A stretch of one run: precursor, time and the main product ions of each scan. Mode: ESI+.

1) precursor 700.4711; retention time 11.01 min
[122.096, 3], [201.127, 3], [219.104, 5], [228.138, 8], [246.148, 7], [247.153, 3], [256.133, 9], [261.110, 4], [262.118, 4], [265.107, 3], [267.086, 5], [274.145, 20], [275.147, 4], [285.095, 3], [292.154, 6], [293.159, 4], [300.162, 4], [302.138, 14], [303.147, 5], [320.150, 36], [321.151, 8], [322.158, 3], [397.231, 3], [416.206, 11], [420.234, 3], [528.327, 23], [529.331, 6], [584.391, 3], [585.404, 3], [588.349, 12], [589.352, 5], [640.453, 17], [641.457, 11], [642.454, 4], [698.512, 4], [700.477, 100]

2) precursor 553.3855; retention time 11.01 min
[85.907, 7], [219.129, 9], [225.244, 7], [249.275, 7], [371.093, 4], [539.437, 8], [550.630, 12], [551.278, 6], [551.374, 5], [551.478, 5], [551.631, 10], [553.390, 100]

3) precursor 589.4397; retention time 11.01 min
[163.076, 7], [195.147, 4], [248.060, 4], [282.297, 3], [309.874, 5], [310.312, 3], [337.162, 3], [350.120, 3], [360.176, 3], [406.197, 4], [414.253, 4], [463.299, 6], [500.395, 4], [585.871, 5], [587.407, 5], [587.552, 8], [589.443, 100]

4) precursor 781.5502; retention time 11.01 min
[184.074, 13], [216.101, 6], [254.155, 18], [255.135, 6], [272.168, 16], [277.101, 4], [282.149, 32], [291.159, 5], [300.161, 36], [310.145, 7], [318.170, 28], [319.158, 6], [328.156, 20], [346.167, 100], [347.170, 8], [364.174, 22], [365.176, 4], [402.229, 4], [420.239, 13], [442.223, 5], [532.367, 5], [554.344, 13], [592.388, 7], [614.364, 17], [615.367, 5], [666.470, 21], [670.425, 5], [674.386, 13], [704.504, 5], [726.491, 63], [727.496, 13], [777.471, 6], [778.486, 5], [779.564, 9], [779.624, 6], [781.556, 9]

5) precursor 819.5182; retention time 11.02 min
[182.055, 7], [184.072, 37], [238.226, 7], [290.172, 7], [291.121, 8], [300.164, 8], [320.149, 7], [321.139, 7], [323.114, 11], [328.155, 7], [346.161, 9], [363.164, 7], [364.160, 11], [420.240, 8], [475.231, 11], [532.293, 9], [533.373, 8], [561.351, 9], [587.361, 16], [602.386, 8], [644.413, 9], [645.419, 9], [646.431, 10], [647.368, 17], [648.398, 15], [655.412, 7], [699.480, 7], [704.425, 11], [705.450, 8], [756.538, 8], [757.534, 19], [759.504, 18], [760.496, 12], [816.557, 77], [817.560, 46], [819.524, 100]

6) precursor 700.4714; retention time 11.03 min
[150.090, 2], [165.056, 2], [228.140, 3], [246.150, 5], [256.134, 8], [257.135, 2], [261.110, 3], [265.109, 1], [274.145, 12], [275.146, 2], [284.129, 2], [292.156, 6], [293.162, 2], [302.140, 9], [303.144, 2], [317.173, 3], [320.152, 33], [321.155, 7], [376.212, 2], [416.207, 7], [417.209, 2], [445.259, 2], [476.226, 1], [528.330, 22], [529.335, 5], [530.336, 2], [584.395, 2], [588.350, 10], [589.355, 3], [640.456, 19], [641.457, 10], [642.460, 4], [697.504, 1], [700.478, 100]

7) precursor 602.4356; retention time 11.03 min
[151.077, 2], [161.061, 2], [169.055, 1], [179.071, 8], [181.088, 2], [197.080, 1], [207.065, 13], [208.066, 2], [225.076, 19], [225.116, 1], [226.080, 1], [281.143, 3], [299.154, 2], [337.202, 3], [343.188, 1], [376.177, 1], [377.192, 2], [378.189, 5], [381.154, 1], [411.276, 2], [433.256, 6], [434.256, 2], [488.305, 2], [490.315, 16], [491.318, 6], [492.327, 2], [493.276, 4], [494.284, 2], [509.355, 1], [523.403, 2], [524.404, 1], [545.381, 3], [546.380, 3], [599.383, 1], [600.424, 14], [602.440, 100]

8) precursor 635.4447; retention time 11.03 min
[71.013, 2], [116.068, 3], [137.059, 2], [279.051, 3], [297.062, 4], [297.108, 2], [409.187, 6], [410.184, 3], [411.197, 5], [505.320, 3], [521.309, 8], [522.311, 3], [523.323, 11], [524.328, 4], [633.266, 2], [633.434, 50], [635.451, 100]

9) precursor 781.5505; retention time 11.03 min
[184.074, 16], [226.161, 10], [254.153, 15], [255.139, 8], [272.170, 12], [273.152, 7], [274.150, 6], [282.150, 26], [284.167, 10], [300.159, 51], [301.165, 10], [310.148, 6], [318.172, 35], [319.157, 9], [328.156, 29], [329.160, 10], [346.165, 100], [347.165, 7], [364.176, 36], [407.298, 6], [420.241, 21], [532.371, 12], [554.348, 22], [592.390, 10], [614.368, 27], [666.470, 25], [670.426, 8], [674.390, 21], [704.512, 8], [705.522, 8], [726.494, 83], [727.492, 9], [778.506, 7], [779.496, 9], [779.560, 19], [781.547, 20]

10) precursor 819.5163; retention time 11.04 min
[138.048, 6], [184.074, 37], [195.122, 7], [221.081, 8], [259.094, 12], [287.094, 14], [305.099, 6], [315.113, 6], [321.161, 7], [323.107, 10], [349.133, 8], [429.867, 7], [533.362, 6], [587.352, 12], [592.396, 8], [606.362, 7], [644.408, 13], [645.410, 9], [647.374, 18], [648.382, 16], [689.384, 8], [699.476, 16], [703.436, 7], [704.424, 7], [704.506, 7], [707.411, 11], [756.544, 10], [757.551, 6], [759.506, 13], [760.503, 16], [761.497, 12], [815.540, 10], [815.639, 7], [816.564, 42], [817.563, 40], [819.524, 100]

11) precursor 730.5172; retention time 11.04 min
[184.074, 14], [189.089, 11], [207.102, 17], [233.082, 16], [235.092, 10], [251.090, 22], [261.078, 18], [279.087, 67], [280.084, 12], [297.099, 50], [305.175, 10], [319.077, 9], [409.219, 11], [427.238, 10], [449.210, 43], [509.234, 22], [510.242, 10], [539.362, 9], [540.364, 10], [541.375, 11], [561.340, 100], [562.346, 31], [589.512, 9], [600.378, 11], [612.455, 9], [616.394, 10], [618.396, 12], [621.359, 30], [622.367, 16], [673.463, 43], [674.470, 14], [685.429, 9], [687.449, 9], [727.553, 9], [728.509, 32], [730.522, 91]

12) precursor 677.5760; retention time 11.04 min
[115.089, 16], [123.116, 9], [129.074, 7], [165.056, 16], [173.061, 9], [201.127, 8], [219.143, 13], [228.139, 21], [229.123, 11], [230.156, 9], [246.152, 17], [256.134, 10], [257.135, 11], [274.144, 52], [284.130, 9], [291.129, 8], [292.152, 17], [302.139, 22], [306.130, 9], [320.149, 100], [321.150, 11], [338.162, 11], [376.213, 48], [377.209, 13], [377.309, 8], [378.218, 8], [378.299, 10], [393.197, 8], [394.226, 58], [395.224, 18], [450.285, 8], [506.351, 50], [507.353, 12], [635.464, 11], [675.452, 8], [677.580, 64]

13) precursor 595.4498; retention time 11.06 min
[107.076, 4], [161.124, 4], [179.071, 6], [190.124, 6], [225.042, 7], [255.242, 4], [262.109, 8], [264.124, 9], [265.129, 5], [266.166, 4], [273.163, 3], [281.050, 7], [281.144, 4], [282.136, 5], [283.026, 3], [297.085, 6], [299.065, 5], [300.055, 5], [310.311, 9], [311.303, 4], [314.200, 3], [336.187, 6], [338.195, 10], [339.201, 4], [350.125, 4], [355.073, 8], [356.072, 3], [369.965, 4], [376.177, 3], [462.248, 6], [488.306, 7], [592.383, 4], [592.472, 3], [593.385, 7], [593.596, 6], [595.455, 100]

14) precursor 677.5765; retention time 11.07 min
[115.085, 12], [122.061, 6], [133.098, 8], [139.041, 11], [173.059, 8], [175.116, 7], [183.115, 8], [201.125, 15], [228.140, 28], [229.125, 10], [230.150, 10], [246.147, 25], [256.133, 43], [257.140, 11], [274.144, 32], [275.141, 7], [284.133, 7], [292.155, 11], [302.139, 21], [303.140, 8], [320.151, 100], [321.155, 19], [338.163, 9], [376.212, 55], [377.217, 18], [394.222, 42], [395.223, 14], [451.281, 8], [506.344, 38], [507.352, 23], [508.353, 6], [562.415, 10], [618.468, 7], [674.538, 7], [675.466, 8], [677.585, 39]

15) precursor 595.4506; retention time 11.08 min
[163.112, 4], [165.093, 3], [179.078, 2], [181.050, 4], [193.130, 3], [225.074, 2], [241.073, 3], [255.161, 3], [276.120, 5], [281.054, 2], [294.059, 3], [295.151, 3], [299.062, 3], [304.126, 3], [309.327, 5], [310.312, 10], [311.300, 3], [313.199, 10], [314.207, 2], [336.189, 2], [350.131, 7], [350.199, 2], [351.208, 2], [355.072, 5], [384.273, 3], [406.186, 3], [407.188, 2], [479.382, 3], [488.303, 5], [592.391, 9], [593.392, 6], [593.595, 7], [595.455, 100]

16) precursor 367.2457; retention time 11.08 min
[102.098, 7], [181.056, 13], [199.967, 7], [284.296, 100], [285.038, 6], [285.298, 20], [365.137, 46], [365.344, 11]

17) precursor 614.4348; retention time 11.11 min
[96.867, 1], [116.107, 2], [117.075, 1], [122.095, 1], [163.112, 1], [175.079, 1], [177.055, 1], [199.056, 1], [205.127, 1], [210.071, 1], [221.044, 1], [239.063, 1], [239.090, 2], [241.070, 2], [259.077, 1], [270.100, 1], [272.253, 1], [316.117, 1], [334.132, 1], [351.206, 1], [369.198, 1], [372.174, 2], [390.190, 9], [391.193, 2], [392.209, 1], [394.228, 1], [425.296, 1], [426.311, 1], [428.237, 3], [446.253, 1], [502.315, 17], [503.318, 7], [504.324, 2], [559.399, 1], [612.411, 1], [614.440, 100]

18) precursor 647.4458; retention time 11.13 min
[115.086, 1], [184.090, 1], [207.066, 1], [279.085, 1], [297.097, 2], [311.074, 1], [405.192, 1], [423.200, 5], [424.202, 2], [517.306, 1], [518.320, 1], [534.337, 1], [535.326, 15], [536.328, 6], [537.332, 1], [644.488, 1], [645.429, 1], [645.478, 1], [647.453, 100]

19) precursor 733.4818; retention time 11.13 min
[145.066, 2], [184.076, 2], [189.093, 2], [205.086, 2], [206.132, 2], [207.097, 2], [233.084, 4], [235.096, 2], [251.091, 2], [261.076, 2], [279.089, 11], [280.093, 2], [291.129, 2], [297.100, 4], [298.100, 2], [305.176, 2], [337.094, 2], [397.108, 2], [449.216, 10], [491.229, 3], [506.277, 2], [509.236, 3], [543.330, 3], [544.337, 2], [561.341, 25], [562.345, 12], [563.346, 3], [621.360, 13], [622.365, 3], [669.437, 3], [673.466, 15], [674.471, 10], [675.476, 3], [730.527, 7], [731.535, 6], [733.487, 100]

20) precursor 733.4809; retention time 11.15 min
[108.077, 2], [184.077, 2], [205.089, 3], [233.085, 2], [235.097, 2], [251.088, 3], [261.082, 2], [279.086, 8], [280.088, 2], [297.098, 4], [337.091, 3], [417.297, 2], [431.204, 2], [449.215, 7], [450.225, 3], [491.219, 3], [492.325, 2], [493.232, 3], [509.236, 4], [517.358, 2], [543.325, 2], [561.339, 17], [562.345, 8], [563.347, 3], [603.346, 3], [618.399, 2], [621.361, 7], [623.384, 2], [629.458, 2], [670.431, 2], [673.462, 20], [674.466, 9], [675.483, 3], [730.521, 5], [731.527, 6], [733.488, 100]

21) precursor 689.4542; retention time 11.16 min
[107.084, 6], [151.114, 6], [165.077, 4], [184.077, 5], [207.102, 6], [208.139, 5], [233.078, 5], [233.155, 4], [235.138, 5], [245.122, 9], [263.132, 7], [281.142, 4], [292.113, 4], [309.135, 11], [310.138, 5], [325.268, 4], [333.186, 5], [337.107, 5], [407.173, 4], [517.314, 3], [575.353, 5], [577.340, 16], [626.465, 3], [627.448, 6], [629.447, 7], [669.515, 7], [685.424, 6], [686.451, 15], [686.575, 5], [687.432, 8], [687.479, 14], [689.461, 100]

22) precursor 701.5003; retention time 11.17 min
[228.137, 3], [246.146, 4], [247.133, 2], [256.134, 11], [274.144, 7], [276.160, 2], [302.139, 6], [306.202, 4], [320.150, 20], [321.155, 3], [347.195, 3], [375.190, 6], [377.177, 2], [431.248, 4], [432.249, 2], [444.314, 2], [459.319, 26], [460.321, 11], [476.236, 3], [487.315, 5], [488.298, 6], [489.301, 3], [505.326, 3], [515.317, 3], [528.331, 7], [529.335, 3], [557.309, 2], [588.350, 4], [589.381, 21], [590.383, 7], [593.327, 2], [640.451, 7], [641.462, 4], [669.439, 4], [699.374, 3], [701.504, 100]

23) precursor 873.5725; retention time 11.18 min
[203.068, 5], [268.132, 5], [301.193, 4], [304.147, 4], [305.165, 4], [326.177, 5], [337.129, 5], [344.188, 7], [349.177, 6], [372.177, 10], [405.234, 5], [423.252, 5], [425.166, 4], [461.296, 6], [462.302, 9], [479.324, 4], [507.312, 8], [508.303, 5], [518.364, 5], [535.377, 4], [563.368, 5], [614.443, 4], [615.438, 4], [619.435, 10], [641.417, 4], [679.448, 4], [680.470, 6], [702.442, 6], [703.459, 4], [791.568, 6], [813.554, 31], [814.563, 15], [815.566, 5], [871.559, 5], [871.625, 6], [873.580, 100]

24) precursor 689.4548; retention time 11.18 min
[207.098, 7], [235.132, 8], [263.129, 7], [281.147, 4], [288.156, 7], [291.139, 7], [309.134, 13], [319.135, 4], [351.163, 7], [379.342, 4], [405.313, 6], [411.359, 4], [461.245, 7], [514.299, 4], [517.310, 7], [577.339, 8], [578.334, 10], [632.408, 4], [669.529, 4], [686.445, 8], [687.463, 13], [689.461, 100]

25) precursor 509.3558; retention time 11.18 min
[274.807, 7], [290.794, 10], [316.803, 5], [318.790, 8], [336.801, 11], [339.136, 7], [397.231, 7], [398.237, 8], [467.816, 5], [469.796, 7], [485.811, 5], [503.826, 12], [506.437, 5], [507.408, 6], [509.357, 100]

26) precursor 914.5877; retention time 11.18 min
[191.102, 6], [317.946, 7], [341.097, 5], [354.167, 6], [372.188, 5], [390.183, 5], [408.181, 8], [418.188, 12], [462.206, 6], [476.240, 6], [546.848, 7], [570.309, 9], [584.187, 8], [598.424, 5], [599.349, 5], [614.436, 7], [647.438, 5], [664.503, 6], [682.419, 15], [742.462, 12], [743.462, 5], [794.549, 7], [796.551, 9], [802.464, 9], [803.519, 6], [833.657, 6], [854.585, 33], [855.571, 24], [855.721, 5], [856.588, 9], [910.070, 7], [910.645, 7], [911.552, 7], [911.614, 13], [912.636, 12], [914.595, 100]

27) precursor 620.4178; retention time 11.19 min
[61.933, 11], [115.089, 11], [116.070, 10], [133.062, 8], [151.071, 8], [153.054, 10], [161.058, 8], [163.072, 16], [191.064, 9], [193.079, 10], [199.140, 9], [207.064, 33], [209.087, 10], [221.082, 23], [235.063, 13], [236.240, 11], [239.099, 9], [253.072, 52], [271.080, 24], [351.304, 11], [383.203, 9], [395.163, 29], [396.192, 11], [426.333, 8], [495.336, 12], [507.289, 67], [508.288, 11], [509.300, 11], [559.430, 11], [577.394, 14], [604.460, 8], [610.231, 12], [616.437, 13], [617.452, 24], [618.461, 10], [620.424, 100]

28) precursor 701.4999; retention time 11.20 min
[228.141, 4], [246.144, 3], [256.132, 9], [274.144, 8], [302.140, 11], [306.203, 3], [320.146, 19], [361.233, 5], [375.191, 3], [376.175, 5], [431.248, 6], [432.240, 5], [433.251, 4], [438.286, 3], [444.306, 5], [459.319, 20], [460.315, 13], [461.329, 3], [482.272, 3], [487.316, 8], [488.309, 6], [512.364, 3], [515.387, 3], [528.323, 6], [529.331, 5], [543.377, 3], [588.343, 4], [589.383, 21], [590.382, 7], [594.391, 3], [640.448, 3], [641.460, 3], [663.406, 5], [669.424, 4], [699.548, 3], [701.505, 100]

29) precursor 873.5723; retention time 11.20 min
[273.105, 5], [286.150, 4], [303.170, 4], [321.185, 7], [327.180, 6], [332.143, 10], [338.148, 4], [344.186, 4], [349.176, 9], [350.158, 4], [355.169, 4], [372.185, 5], [390.196, 6], [391.220, 5], [405.239, 6], [407.248, 4], [423.246, 7], [424.248, 4], [465.259, 4], [479.315, 5], [507.304, 6], [517.354, 4], [535.375, 5], [619.431, 5], [640.372, 4], [641.408, 4], [679.457, 12], [680.472, 5], [701.420, 4], [753.535, 8], [755.547, 4], [791.587, 10], [813.560, 43], [814.562, 16], [815.566, 5], [873.580, 100]

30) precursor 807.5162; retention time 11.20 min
[184.075, 13], [249.110, 8], [265.108, 8], [266.163, 6], [275.091, 11], [283.110, 6], [293.106, 26], [294.107, 6], [305.095, 7], [309.096, 7], [311.116, 23], [321.164, 5], [328.140, 7], [331.162, 7], [337.116, 7], [351.109, 13], [365.167, 6], [367.179, 6], [374.152, 6], [393.170, 6], [463.290, 6], [467.282, 5], [519.374, 6], [633.355, 8], [635.373, 8], [635.414, 15], [689.429, 6], [690.439, 6], [695.397, 6], [745.486, 9], [746.483, 6], [747.493, 25], [748.501, 10], [804.519, 11], [805.502, 67], [807.522, 100]

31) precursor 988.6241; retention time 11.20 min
[143.075, 3], [295.191, 3], [319.156, 3], [340.198, 3], [357.128, 5], [368.181, 3], [375.147, 3], [386.200, 8], [388.202, 3], [393.158, 7], [396.182, 3], [396.351, 3], [414.191, 4], [432.204, 10], [433.213, 5], [435.163, 4], [449.216, 4], [450.218, 4], [496.334, 3], [602.323, 4], [647.451, 4], [648.451, 3], [757.461, 3], [814.504, 3], [816.484, 4], [866.577, 3], [868.593, 5], [925.611, 6], [927.599, 4], [928.613, 12], [929.619, 5], [931.580, 3], [933.592, 3], [985.637, 7], [986.619, 22], [988.632, 100]

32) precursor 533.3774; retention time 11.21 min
[107.084, 8], [135.119, 8], [139.079, 9], [151.148, 11], [191.181, 9], [219.174, 5], [247.178, 4], [265.194, 5], [266.176, 5], [273.793, 6], [282.282, 7], [291.803, 8], [336.802, 4], [381.791, 8], [421.261, 8], [453.795, 7], [471.786, 7], [477.294, 4], [489.810, 8], [490.810, 5], [530.412, 8], [530.459, 8], [531.376, 10], [531.445, 8], [533.380, 100]

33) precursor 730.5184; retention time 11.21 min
[159.087, 6], [184.075, 6], [187.072, 7], [207.104, 8], [217.088, 9], [233.086, 7], [235.099, 13], [251.095, 8], [261.070, 10], [279.085, 25], [297.097, 20], [337.097, 6], [409.228, 9], [431.195, 10], [449.215, 15], [450.226, 7], [489.264, 6], [491.217, 7], [504.265, 6], [509.233, 8], [539.358, 12], [561.343, 45], [562.347, 18], [603.348, 10], [616.372, 7], [618.388, 20], [619.403, 6], [621.360, 25], [622.361, 14], [629.474, 11], [673.466, 82], [674.471, 34], [675.473, 12], [727.510, 7], [728.501, 15], [730.521, 100]

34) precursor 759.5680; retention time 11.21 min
[163.114, 12], [184.076, 14], [405.201, 5], [407.374, 7], [420.346, 8], [429.194, 6], [496.343, 6], [517.315, 5], [535.326, 6], [535.385, 4], [536.239, 6], [541.325, 11], [546.336, 5], [560.308, 5], [564.304, 5], [595.258, 8], [637.406, 7], [647.460, 32], [648.395, 8], [648.452, 12], [649.392, 8], [755.514, 8], [756.518, 14], [756.645, 9], [757.556, 9], [759.576, 100]

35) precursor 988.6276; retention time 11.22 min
[313.145, 3], [329.142, 3], [329.186, 3], [340.187, 5], [350.178, 4], [357.131, 3], [375.144, 6], [386.201, 4], [393.158, 5], [395.166, 4], [404.204, 3], [412.181, 3], [414.193, 7], [415.198, 5], [421.252, 3], [432.204, 19], [433.206, 3], [449.225, 3], [486.246, 4], [506.274, 4], [766.040, 3], [816.475, 4], [865.594, 5], [867.566, 3], [868.588, 5], [873.551, 5], [926.602, 5], [927.621, 9], [928.609, 22], [929.609, 9], [930.624, 7], [932.596, 4], [984.656, 4], [985.633, 7], [986.622, 27], [988.631, 100]

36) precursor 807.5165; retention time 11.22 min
[184.074, 10], [231.101, 9], [247.100, 22], [265.106, 7], [275.092, 8], [283.125, 7], [284.164, 9], [293.102, 20], [294.109, 12], [302.174, 7], [309.099, 10], [310.142, 7], [311.110, 28], [318.166, 7], [328.156, 6], [333.096, 7], [346.164, 7], [347.146, 9], [351.104, 7], [374.159, 9], [389.219, 7], [392.164, 8], [393.233, 7], [504.293, 7], [519.304, 6], [634.426, 8], [635.377, 15], [687.476, 10], [745.491, 26], [746.490, 6], [747.502, 20], [748.497, 17], [753.549, 8], [804.529, 7], [805.510, 38], [807.523, 100]

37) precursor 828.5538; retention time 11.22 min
[167.055, 5], [184.078, 7], [221.081, 6], [239.092, 6], [281.050, 6], [299.072, 4], [342.673, 5], [347.158, 3], [355.081, 7], [374.162, 5], [391.287, 6], [453.182, 4], [519.254, 6], [519.373, 9], [544.286, 7], [545.288, 3], [578.135, 3], [605.316, 3], [649.387, 4], [656.419, 13], [657.410, 8], [658.432, 5], [661.388, 3], [701.513, 3], [716.433, 6], [719.446, 3], [768.530, 11], [769.549, 9], [770.553, 3], [825.643, 6], [826.463, 6], [826.605, 4], [828.559, 100]

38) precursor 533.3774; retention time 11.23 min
[93.070, 8], [135.142, 8], [139.073, 9], [143.018, 13], [151.115, 7], [151.145, 8], [153.092, 10], [191.179, 9], [197.131, 10], [201.166, 10], [201.871, 7], [253.038, 6], [282.280, 11], [290.800, 7], [307.810, 6], [318.799, 8], [333.163, 6], [336.809, 6], [378.300, 6], [381.813, 9], [421.265, 6], [453.778, 10], [471.797, 20], [477.291, 7], [489.805, 13], [507.807, 9], [513.832, 8], [531.386, 12], [531.433, 9], [533.382, 100]

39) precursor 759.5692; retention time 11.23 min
[147.082, 5], [163.112, 4], [181.053, 8], [181.093, 6], [184.079, 8], [337.105, 8], [406.333, 14], [407.367, 5], [420.350, 9], [421.351, 8], [463.309, 5], [479.422, 4], [485.248, 12], [496.341, 4], [535.322, 19], [541.314, 6], [588.379, 4], [595.250, 4], [647.379, 10], [647.453, 28], [649.464, 5], [650.388, 8], [674.464, 4], [675.448, 4], [701.501, 5], [755.464, 4], [755.527, 5], [756.522, 12], [757.520, 10], [757.715, 4], [757.950, 5], [759.575, 100]

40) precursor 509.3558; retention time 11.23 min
[111.043, 8], [195.061, 9], [213.077, 7], [245.805, 7], [255.124, 7], [267.218, 7], [279.828, 7], [308.813, 9], [336.815, 7], [377.796, 5], [397.236, 12], [398.250, 7], [453.775, 5], [467.812, 7], [469.326, 17], [470.328, 9], [471.795, 6], [489.818, 9], [503.827, 7], [506.341, 5], [507.336, 8], [507.438, 5], [509.360, 100]

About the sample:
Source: Tunicata
Mass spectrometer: Bruker Maxis qTOF
Preparation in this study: Tunicate extracts analysed on a Bruker Maxis qTOF mass spectrometer.
Sample: method: Bruker Maxis qTOF; setting: South Africa marine collection; material: tunicate extract
Data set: South African Tunicate Collection
Tags: Tunicates
Repository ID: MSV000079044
